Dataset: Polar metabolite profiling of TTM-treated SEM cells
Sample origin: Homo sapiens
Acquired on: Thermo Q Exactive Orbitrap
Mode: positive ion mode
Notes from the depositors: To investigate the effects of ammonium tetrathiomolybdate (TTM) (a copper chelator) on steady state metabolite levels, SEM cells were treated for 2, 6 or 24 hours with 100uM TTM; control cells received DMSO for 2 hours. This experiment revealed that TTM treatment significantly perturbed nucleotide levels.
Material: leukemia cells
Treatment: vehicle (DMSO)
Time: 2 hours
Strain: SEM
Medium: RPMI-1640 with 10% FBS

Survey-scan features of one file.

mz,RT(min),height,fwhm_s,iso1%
192.107,6.55,1.3e5,36,-
142.087,6.55,1.3e5,12,-
273.072,6.56,1.9e5,18,-
437.147,6.56,1.3e5,9,-
126.075,6.56,1.1e5,15,-
227.087,6.58,7.7e5,22,-
271.093,6.58,6.7e5,20,-
130.050,6.58,5.1e5,15,-
172.025,6.58,5.1e5,16,-
214.083,6.58,3.7e5,13,-
211.072,6.58,3.7e5,22,-
178.123,6.58,2.7e5,40,-
281.078,6.58,2.2e5,20,-
514.091,6.58,2.2e5,37,-
357.130,6.58,2.1e5,29,-
270.062,6.58,2.0e5,27,-
224.056,6.58,1.8e5,44,-
352.125,6.58,1.7e5,21,-
263.158,6.58,1.6e5,15,-
319.067,6.58,1.6e5,12,-
240.051,6.58,1.3e5,13,-
269.078,6.58,1.2e5,6,-
360.093,6.58,1.0e5,7,-
180.066,6.60,7.8e5,13,-
284.125,6.60,7.3e5,10,-
286.104,6.60,6.3e5,17,-
367.007,6.60,5.1e5,15,-
355.115,6.60,4.7e5,18,-
257.078,6.60,4.3e5,16,-
385.125,6.60,4.1e5,20,-
267.098,6.60,3.7e5,32,-
240.087,6.60,3.4e5,81,-
128.071,6.60,3.4e5,20,-
275.077,6.60,2.9e5,13,-
268.094,6.60,2.4e5,14,-
140.071,6.60,2.1e5,17,-
354.083,6.60,2.0e5,17,-
238.072,6.60,1.9e5,34,-
228.107,6.60,1.9e5,24,-
295.093,6.60,1.8e5,36,-
326.088,6.60,1.8e5,38,-
351.141,6.60,1.8e5,27,-
348.094,6.60,1.7e5,18,-
330.083,6.60,1.7e5,36,-
154.134,6.60,1.6e5,62,-
265.083,6.60,1.6e5,42,-
380.120,6.60,1.6e5,21,-
182.046,6.60,1.5e5,8,-
229.119,6.60,1.5e5,49,-
290.135,6.60,1.4e5,14,-
316.151,6.60,1.4e5,12,-
312.120,6.60,1.3e5,10,-
346.126,6.60,1.3e5,12,-
337.104,6.60,1.3e5,8,-
434.131,6.60,1.3e5,13,-
340.104,6.60,1.2e5,20,-
382.136,6.60,1.1e5,9,-
203.140,6.62,5.8e5,16,-
288.120,6.62,4.9e5,14,-
311.088,6.62,4.8e5,13,-
212.056,6.62,3.4e5,17,-
289.104,6.62,3.3e5,37,-
166.050,6.62,3.2e5,13,-
148.097,6.62,2.9e5,22,-
258.109,6.62,2.6e5,27,-
212.067,6.62,2.0e5,9,-
386.109,6.62,1.6e5,21,-
317.087,6.62,1.6e5,9,-
300.072,6.62,1.5e5,29,-
337.054,6.62,1.5e5,14,-
329.099,6.62,1.5e5,13,-
310.093,6.62,1.5e5,6,-
342.083,6.62,1.4e5,12,-
372.093,6.62,1.4e5,8,-
359.060,6.62,1.3e5,14,-
371.109,6.62,1.3e5,7,-
320.135,6.62,1.3e5,8,-
416.120,6.62,1.2e5,15,-
252.087,6.62,1.2e5,14,-
341.099,6.62,1.2e5,21,-
138.019,6.62,1.2e5,8,-
312.072,6.62,1.2e5,7,-
314.136,6.62,1.2e5,9,-
282.061,6.62,1.1e5,10,-
125.035,6.64,9.1e5,15,-
318.130,6.64,8.0e5,13,-
200.093,6.64,3.1e5,18,-
223.072,6.64,2.3e5,35,-
168.012,6.64,1.7e5,17,-
118.066,6.64,1.3e5,17,-
285.072,6.64,1.2e5,12,-
143.046,6.66,9.0e5,12,-
127.051,6.66,7.3e5,30,-
136.040,6.66,7.3e5,10,-
166.062,6.66,6.4e5,10,-
108.045,6.66,2.8e5,10,-
316.115,6.66,2.3e5,38,-
325.104,6.66,2.0e5,84,-
113.035,6.66,1.8e5,14,-
244.101,6.66,1.7e5,23,-
